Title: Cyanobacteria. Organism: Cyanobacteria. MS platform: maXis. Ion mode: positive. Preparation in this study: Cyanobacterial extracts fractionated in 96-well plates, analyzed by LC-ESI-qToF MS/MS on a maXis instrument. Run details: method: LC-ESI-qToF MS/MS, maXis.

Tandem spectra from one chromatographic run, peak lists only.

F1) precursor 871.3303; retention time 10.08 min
413.266:100 414.268:33 480.549:20 481.551:10 301.141:10 481.250:6 415.272:6 479.345:3 482.259:3 803.532:2 477.351:2

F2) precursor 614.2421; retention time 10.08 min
569.240:100 321.008:68 428.251:62 457.116:62 326.981:61 346.988:55 344.992:53 226.952:52 235.025:51 372.183:48 265.055:44 428.754:41 319.012:38 558.316:38 291.090:35 559.327:34 328.981:32 263.059:31 460.115:30 327.983:30 571.242:29 302.004:28 279.167:27 206.971:26 316.129:25 373.181:25 106.035:24 429.742:23 301.001:23 391.286:23 249.036:22 342.997:22 302.994:22 337.027:21 149.023:21 159.026:21

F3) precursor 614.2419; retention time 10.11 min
344.990:100 569.241:69 301.002:63 372.190:54 457.111:53 319.013:51 428.244:48 149.024:47 249.042:41 458.120:39 226.951:39 373.192:35 558.826:34 328.974:33 337.021:30 196.972:29 346.985:28 429.246:28 558.310:27 291.088:27 203.997:27 326.978:26 428.754:25 105.035:23 421.748:23 559.826:22 349.991:22 363.003:21 419.744:21 236.038:20 265.049:20 439.104:20 295.080:20 391.283:19 419.240:19 571.237:19

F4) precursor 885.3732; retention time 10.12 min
495.300:100 413.265:70 496.304:35 494.566:23 226.950:15 495.565:9 497.314:8 498.248:7 414.273:7 301.142:6 515.315:5 362.931:5 173.093:5 165.093:5 609.263:5 158.965:4 270.962:4 493.543:4 881.597:4 429.238:4 498.901:4 363.190:4 494.242:4 496.526:4 817.447:4 227.010:4 261.133:4 268.961:4 291.098:4 491.333:4 881.547:4 630.414:4 95.047:4 271.222:4 523.303:4 418.237:3

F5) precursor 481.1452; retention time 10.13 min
413.266:100 414.270:27 415.267:9 189.021:6 479.343:5 281.229:4 297.067:4 173.166:4 167.039:3 182.058:3 365.119:3 241.091:3 129.075:3 407.202:3 478.355:3 320.180:3 271.317:3 416.668:3 236.152:3 324.194:3 235.132:3 150.023:2 228.271:2 463.351:2

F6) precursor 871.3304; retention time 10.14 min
413.268:100 414.270:30 481.255:13 480.551:13 301.144:8 415.274:8 481.554:6 803.538:4 804.553:3 481.330:2 482.258:2 477.355:2

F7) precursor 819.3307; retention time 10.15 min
429.240:100 430.243:29 431.241:17 816.508:9 815.508:6 817.520:5 413.273:5 362.929:5 430.915:4 158.967:4 294.941:4 427.275:4 226.955:3 414.271:3 432.238:3 349.218:3 816.581:3 729.432:3 295.160:2 259.134:2 574.359:2 609.375:2 411.171:2 425.267:2 314.280:2 420.887:2 431.360:2 344.182:2 457.319:2 153.123:2 335.262:2 341.176:2

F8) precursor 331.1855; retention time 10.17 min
329.194:100 208.961:91 215.092:91 264.190:89 318.257:86 161.060:75 128.955:68 329.253:68 72.072:64 329.125:60 193.127:59 240.268:56

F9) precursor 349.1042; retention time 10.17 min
347.257:100 263.160:60 241.194:56 189.160:55 213.167:49 103.058:46 121.102:46 319.195:43 331.208:43 246.239:42 205.096:39

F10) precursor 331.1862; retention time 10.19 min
246.229:100 329.203:85 107.087:84 329.248:84 331.186:82 189.034:80 329.096:78 329.165:78 291.737:75 121.100:71 293.067:67

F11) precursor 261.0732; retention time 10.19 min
259.115:100 165.162:99 259.284:64 259.159:52 203.179:49 57.927:45 163.153:45 258.144:43 259.220:43 109.060:42 141.129:40 161.083:39 245.225:39

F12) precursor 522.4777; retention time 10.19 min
520.575:100 281.056:74 413.267:57 347.263:55 311.217:49 419.015:46 520.398:45 224.058:44 157.048:43 156.044:42 223.073:42 271.334:42 133.084:41 270.313:40 475.443:40 464.366:39 503.376:39 441.182:38 184.899:37 209.153:37 130.160:36 259.136:36 388.842:36 437.308:36 284.355:36 297.080:36 485.282:36 520.307:36 209.030:35 209.122:35 481.240:35 519.409:35 520.934:35 269.857:34 299.063:34 519.570:33

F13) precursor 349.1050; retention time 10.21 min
347.258:100 347.162:89 343.233:29 179.151:25 155.091:25 309.275:25 135.114:23 221.980:23 304.264:23 137.081:22 169.103:22 171.070:21 254.319:20 276.236:20 305.257:20 306.280:19 246.219:19 157.851:18 237.113:18 347.203:18

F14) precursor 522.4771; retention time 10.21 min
388.851:100 520.573:95 299.062:74 130.069:73 192.088:67 397.359:67 136.113:63 346.240:63 347.264:63 455.074:63 227.100:62 291.193:62 349.275:62 208.035:60 428.225:60 283.051:59 486.378:58 488.408:58 196.142:54 129.985:53 134.096:53 223.064:53 519.331:53 519.803:53 457.066:51 481.362:51 130.159:50 191.012:50 348.257:50 503.308:50 235.131:49 249.194:49 519.568:49 225.036:47 135.121:46 414.271:46

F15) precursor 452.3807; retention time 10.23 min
413.266:100 414.268:17 415.270:5 301.140:5 256.269:5 241.085:3 409.977:3 414.210:3 315.306:3 315.161:3 380.797:3 408.946:3 149.128:2 374.278:2 449.284:2 213.080:2 286.173:2 381.306:2 385.174:2 431.266:2 214.255:2 255.943:2 405.184:2 450.351:2 228.231:2 409.256:2 171.010:2 250.232:2 162.138:2 180.137:2 449.395:2 353.244:2 449.163:2

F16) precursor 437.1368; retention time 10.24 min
150.026:100 149.023:75 434.290:64 191.058:47 279.171:46 402.249:46 153.058:45 179.108:42 253.897:42 435.318:42 435.255:41 300.965:40 319.176:39 209.024:36 393.310:36 175.146:36 375.272:36 391.282:32 167.042:31 232.126:31 161.040:30 185.887:30 434.346:30

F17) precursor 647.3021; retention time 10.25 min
645.489:100 415.319:33 645.431:32 644.593:29 257.103:19 379.912:18 515.376:17 161.060:12 173.137:12 133.100:12 475.343:12 277.183:11 128.145:11 220.093:11 225.155:11 445.397:11 249.151:11 355.292:11 555.431:11 223.129:10 278.151:10 304.194:10 464.152:10 147.081:10 643.890:10 158.973:10 243.138:10 307.225:10 350.212:10 497.360:10 644.865:10 226.965:10 258.093:10 510.760:10 335.185:10 493.271:10

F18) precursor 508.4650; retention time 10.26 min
256.263:100 471.101:89 256.295:65 506.568:62 257.311:60 193.124:56 352.185:50 257.269:50 211.017:48 431.340:48 505.349:48 216.091:47 437.236:47 461.930:47 402.980:46 270.315:45 351.182:45 312.363:44 464.289:44 242.152:43 327.208:42 123.116:42 180.103:42 486.980:42 165.108:41 465.362:41 367.164:40 473.359:40 254.154:39 392.800:39 476.355:39 163.064:38 271.317:38 210.113:37 449.210:37 467.799:37

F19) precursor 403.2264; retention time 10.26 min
149.024:100 321.231:100 129.986:98 265.291:98 304.882:96 401.225:96 400.309:89 113.129:82 369.279:80 173.096:78 401.312:78 267.031:71 163.110:69 161.144:67 347.174:67 131.919:65 165.085:64

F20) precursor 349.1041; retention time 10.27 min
347.257:100 97.130:67 292.087:60 347.145:56 121.102:55 135.122:55 229.159:53 282.951:51 291.153:51 142.117:50 309.216:49 347.297:47 245.215:45 286.254:41

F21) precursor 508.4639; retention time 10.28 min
506.350:100 506.564:59 158.966:57 122.097:55 284.295:55 439.135:54 256.268:53 506.392:50 438.235:50 505.395:48 459.210:44 505.342:41 352.187:38 505.311:38 499.888:38 295.950:36 500.542:36 269.299:35 393.688:35 385.269:35 112.086:33 462.341:33 453.815:32 475.301:32 413.270:31 476.777:31 384.211:30 505.449:30 151.118:30 235.135:30 298.166:30 351.184:30 392.307:30 469.260:30 287.235:29 219.102:28

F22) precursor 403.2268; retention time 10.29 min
401.300:100 400.313:60 359.293:59 362.315:58 197.972:55 400.174:54 263.253:53 313.212:53 400.210:53 149.022:52 226.960:52 283.283:49 221.125:48 330.217:48 359.163:48 268.965:47 322.246:47 344.215:47 393.937:47 129.988:45 227.176:45 363.343:45 323.178:43 293.174:42

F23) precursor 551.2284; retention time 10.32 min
203.103:100 226.951:72 509.541:72 508.539:60 549.344:56 299.158:54 175.113:53 482.261:50 413.262:50 465.243:47 271.275:46 173.136:44 283.283:42 155.032:41 226.253:40 294.190:40 548.850:40 507.347:39 413.293:38 479.323:38 191.150:37 547.387:37 548.421:37 131.070:37 193.111:37 241.179:37 292.336:37 548.609:37 549.414:37 241.299:36 397.401:36 425.236:36 548.345:35 195.104:34 298.188:34 99.016:33

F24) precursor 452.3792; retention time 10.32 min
413.268:100 414.266:18 449.329:10 330.203:5 375.829:5 413.183:5 200.201:5 127.150:5 207.033:5 92.983:5 159.084:5 430.850:5 449.376:5 450.249:5 171.003:5 233.205:5 288.204:4 159.117:4 411.244:4 450.196:4 217.128:4 228.233:4 415.265:4 435.214:4 246.967:4 300.990:4 450.427:4 349.184:4 292.197:4 331.260:4 279.182:4 431.309:4 410.292:4 208.151:4 312.318:4 403.317:4

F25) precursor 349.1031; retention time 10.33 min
347.134:100 347.258:77 291.945:64 305.248:64 199.158:63 346.256:55 223.094:54 347.212:53 226.951:51 346.674:51 83.084:48 302.255:48 302.303:48 131.088:47 285.238:46 331.252:46 133.101:45 306.170:45 345.217:45 346.300:45 347.178:44 91.051:43 107.087:43 216.920:43 255.202:43 189.185:42 264.158:42 158.967:41 311.257:41 121.098:40 135.115:40 248.166:40

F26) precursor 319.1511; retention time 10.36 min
317.214:100 317.114:86 317.172:77 184.885:61 155.186:60 80.931:55 303.228:51 229.167:49 255.209:49 154.065:48 208.122:47 242.091:47 250.888:47 249.909:41

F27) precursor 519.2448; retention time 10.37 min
517.370:100 239.126:58 165.137:39 441.312:38 517.249:38 479.344:34 517.294:33 413.274:31 517.532:31 239.174:30 242.283:30 240.130:30 516.391:28 201.126:27 516.276:27 516.514:26 517.326:26 414.264:26 481.363:25 241.132:25 312.828:25 235.126:24 237.147:24 379.911:24 383.084:24 130.158:23 175.110:23 217.157:23 226.955:23 306.062:23 97.062:23 337.203:23 207.179:22 243.946:22 432.309:22 210.122:21

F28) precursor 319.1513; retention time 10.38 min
317.118:100 317.209:100 284.298:94 315.221:88 136.079:62 316.153:61 139.109:56 226.223:56 275.164:53 260.076:52 151.105:51 316.231:51 184.894:50 254.085:50 179.999:48 185.010:47 252.875:47 296.149:47 152.088:44 201.157:44 250.957:44 256.960:44 158.961:43 271.200:43 199.133:42 316.288:42 190.911:40

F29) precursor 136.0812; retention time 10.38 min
121.089:100 120.080:39 104.047:15 107.075:15 105.058:15 122.092:14 106.067:14 94.066:13 64.014:13 134.099:13 73.877:13 92.049:12

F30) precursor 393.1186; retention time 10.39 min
149.024:100 150.028:21 167.033:21 171.128:9 315.166:8 151.152:7 151.034:7 256.011:7 275.232:7 391.312:7 113.133:6 193.078:6 325.196:6 170.034:6 279.166:6 391.198:6 391.264:6 121.100:6 291.187:6 390.312:6 223.020:5

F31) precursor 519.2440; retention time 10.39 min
517.221:100 517.367:80 517.454:78 239.126:57 270.326:57 417.273:56 163.080:54 477.334:53 516.378:52 517.539:49 281.063:48 417.161:48 432.310:46 216.911:46 253.882:44 447.264:44 450.287:43 240.262:42 349.266:42 479.327:42 516.284:42 151.076:41 130.163:39 209.226:39 257.966:39 299.063:39 453.197:39 164.108:38 171.102:38 459.330:38 192.119:37 214.156:37 392.230:37 139.038:36 226.951:36 300.069:36

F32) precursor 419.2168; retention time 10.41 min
303.231:100 304.236:16 305.237:6 293.178:5 165.091:4 126.156:4 375.934:4 149.136:4 225.133:4 384.212:4 417.326:4 113.138:4 352.910:3 305.906:3 321.265:3 404.354:3 255.111:3 284.957:3 417.142:3 417.428:3 139.077:3 149.021:3 156.137:3 191.145:3 225.168:3 308.117:3 416.374:3 417.355:3 377.239:3 379.015:3 140.111:3 276.248:3 349.187:3 384.704:3 123.079:3 416.289:3

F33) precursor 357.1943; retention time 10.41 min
355.173:100 355.246:94 288.968:92 340.167:92 302.668:88 187.060:78 253.113:74 312.319:73 247.202:71 289.124:69

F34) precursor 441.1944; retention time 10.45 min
439.278:100 438.238:54 371.163:47 439.344:42 439.241:40 399.254:33 438.496:30 439.498:27 425.345:26 315.160:25 308.890:23 115.057:23 371.233:23 405.346:22 439.169:21 351.199:21 423.395:21 158.977:20 205.122:20 171.011:20 314.037:20 415.282:20 423.359:20 231.089:19 271.017:19 315.099:19 437.322:19 183.118:19 201.098:19 215.177:19 387.291:19 159.115:18 189.163:18 226.954:18 274.926:18 170.057:17

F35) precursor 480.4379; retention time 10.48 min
263.162:100 413.268:32 441.294:23 264.163:20 347.253:13 319.225:12 414.268:9 305.212:9 277.177:9 242.283:7 442.296:7 235.059:6 443.294:6 147.121:6 123.043:6 283.816:6 417.296:6 236.139:6 435.331:6 478.226:5 442.334:5 194.128:5 294.320:5 320.228:5 227.179:5 443.184:5 241.040:5 291.232:5 478.441:5 319.324:5 321.875:5 478.775:5 107.968:5 120.054:5 311.243:5 286.211:5

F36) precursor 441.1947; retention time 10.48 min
438.243:100 143.025:96 439.357:93 139.078:87 123.120:78 153.128:72 173.083:70 419.233:70 249.186:68 392.813:68 220.014:67 399.243:67 405.366:65 439.286:65 364.281:64 423.288:62 275.101:61 110.119:59 315.212:59 216.179:58 322.264:58 394.317:58 327.342:57 395.199:55 395.974:55 403.278:55 226.951:54 228.997:54 371.159:52 421.362:51 372.170:46 423.356:45 273.058:42

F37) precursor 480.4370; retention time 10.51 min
263.164:100 441.296:94 235.130:68 442.300:62 264.162:32 413.269:28 256.298:25 319.222:24 443.304:23 249.146:23 292.194:22 350.875:22 306.202:21 235.173:20 177.123:19 201.059:18 226.119:18 433.267:18 440.274:18 149.095:17 262.251:17 364.908:17 306.913:17 236.135:17 427.397:17 235.927:16 391.974:16 291.193:16 439.306:16 466.455:15 225.204:15 228.134:15 414.280:15 457.202:15 225.073:14 437.215:14

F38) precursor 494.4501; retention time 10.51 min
235.136:100 209.117:84 242.282:77 491.340:63 351.102:54 491.245:54 492.548:52 90.976:51 179.109:51 492.368:51 140.990:50 158.965:50 491.371:50 105.073:47 455.132:47 413.267:45 451.336:44 263.209:43 276.264:42 263.170:41 395.733:41 430.318:41 492.288:41 270.317:40 303.211:40 491.799:40 361.295:39 271.250:39 360.973:39 492.814:39 99.046:38 350.175:38 430.909:38 454.389:38 243.288:37 457.325:37

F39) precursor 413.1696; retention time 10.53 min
301.143:100 189.016:23 371.164:22 245.063:20 349.182:20 410.215:20 411.343:20 319.308:17 209.193:17 411.298:17 333.315:15 307.207:15 352.298:15 302.147:14 333.238:14 411.208:14 282.318:14 303.150:14 372.168:14 352.223:13 135.005:13 342.993:13 351.197:12 342.253:12 332.240:12 353.292:12 231.087:12 287.166:12 185.090:11 345.126:11 345.200:11 230.199:11 343.135:11 345.909:11 409.425:11

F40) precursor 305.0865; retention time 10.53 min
303.107:100 303.143:84
